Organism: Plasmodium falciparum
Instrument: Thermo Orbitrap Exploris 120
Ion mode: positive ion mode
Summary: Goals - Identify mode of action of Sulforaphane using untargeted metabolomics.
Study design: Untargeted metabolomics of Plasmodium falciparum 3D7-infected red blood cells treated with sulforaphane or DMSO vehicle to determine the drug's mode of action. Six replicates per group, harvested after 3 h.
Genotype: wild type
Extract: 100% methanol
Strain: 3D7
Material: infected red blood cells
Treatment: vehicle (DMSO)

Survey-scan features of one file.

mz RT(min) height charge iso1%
75.502 7.84 3.5e6 - -
120.081 7.84 3.3e6 1 12
262.165 7.86 3.1e6 1 15
239.098 7.89 3.0e6 - -
137.046 7.93 4.0e7 - -
678.349 7.93 2.6e6 - -
440.251 7.98 1.7e7 1 18
137.046 8.01 5.3e7 1 5
239.098 8.15 6.5e6 - -
144.102 8.16 1.6e7 1 7
132.102 8.21 2.5e7 - -
239.112 8.22 6.6e6 - -
953.904 8.22 4.9e6 - -
205.126 8.22 4.8e6 - -
834.353 8.22 4.2e6 2 70
239.119 8.22 2.7e6 - -
239.116 8.24 5.2e6 - -
86.096 8.25 6.1e6 - -
239.106 8.27 1.5e9 1 9
477.205 8.27 4.3e8 1 19
715.304 8.27 6.4e7 1 28
204.123 8.27 5.3e7 - -
132.102 8.27 2.9e7 1 7
370.201 8.27 2.5e7 1 16
240.106 8.27 5.1e6 - -
953.403 8.28 1.5e7 1 53
202.078 8.30 6.6e6 - -
240.103 8.31 6.1e6 - -
79.479 8.31 3.0e6 - -
132.102 8.33 2.4e7 - -
239.114 8.33 1.2e7 1 7
477.227 8.33 3.2e6 - -
284.164 8.33 2.4e6 - -
239.112 8.36 5.9e6 1 14
239.099 8.42 5.4e6 - -
118.086 8.48 4.4e7 - -
737.286 8.48 3.5e6 - -
261.145 8.48 2.6e6 - -
450.194 8.50 2.4e7 1 15
75.502 8.50 3.3e6 - -
212.095 8.53 8.5e7 - -
622.287 8.53 2.4e6 1 32
132.102 8.54 2.6e7 1 8
118.086 8.57 1.2e8 1 5
384.188 8.60 1.4e7 1 15
118.086 8.62 1.1e8 1 5
318.166 8.62 3.7e6 1 15
132.102 8.65 5.0e7 1 7
86.096 8.66 1.5e7 1 5
104.071 8.68 2.4e6 - -
212.095 8.69 1.1e8 - -
227.114 8.69 3.5e6 1 13
118.086 8.71 5.0e7 - -
187.108 8.77 3.3e7 - -
90.091 8.77 2.6e6 - -
90.091 8.85 2.9e6 - -
104.071 8.85 2.5e6 - -
171.113 8.86 3.4e6 - -
188.128 8.88 6.1e6 1 10
150.058 8.89 1.2e7 1 5
398.196 8.94 3.8e6 1 17
187.108 9.00 1.1e8 1 0
188.111 9.00 9.7e6 1 8
188.071 9.00 3.7e6 - -
90.091 9.00 3.5e6 - -
75.502 9.03 3.1e6 - -
217.118 9.07 6.3e7 1 11
188.071 9.07 5.2e6 1 12
428.206 9.07 5.1e6 1 16
205.097 9.09 5.3e6 - -
188.071 9.15 4.1e6 - -
341.263 9.18 9.2e6 - -
227.175 9.20 4.7e7 - -
75.502 9.21 3.1e6 - -
227.114 9.24 5.1e6 - -
75.502 9.30 2.9e6 - -
227.114 9.32 4.9e6 1 11
213.098 9.33 2.0e7 - -
104.071 9.33 4.3e6 - -
90.091 9.33 3.2e6 - -
130.086 9.36 2.5e7 - -
213.098 9.44 2.3e7 - -
341.174 9.44 5.5e6 - -
130.086 9.46 4.6e7 1 6
203.139 9.46 3.2e6 1 12
118.086 9.49 1.7e7 - -
278.123 9.52 3.6e6 1 11
75.502 9.52 2.9e6 - -
253.130 9.52 2.6e6 1 14
84.081 9.52 2.4e6 - -
172.133 9.55 3.6e6 1 12
212.095 9.56 1.1e8 - -
241.155 9.58 4.3e6 1 14
118.086 9.61 4.2e7 1 5
72.081 9.61 1.1e7 - -
172.133 9.61 4.3e6 1 10
116.071 9.64 1.3e7 1 17
116.071 9.67 4.2e7 1 5
90.091 9.67 3.2e6 1 6
262.129 9.68 1.4e7 1 12
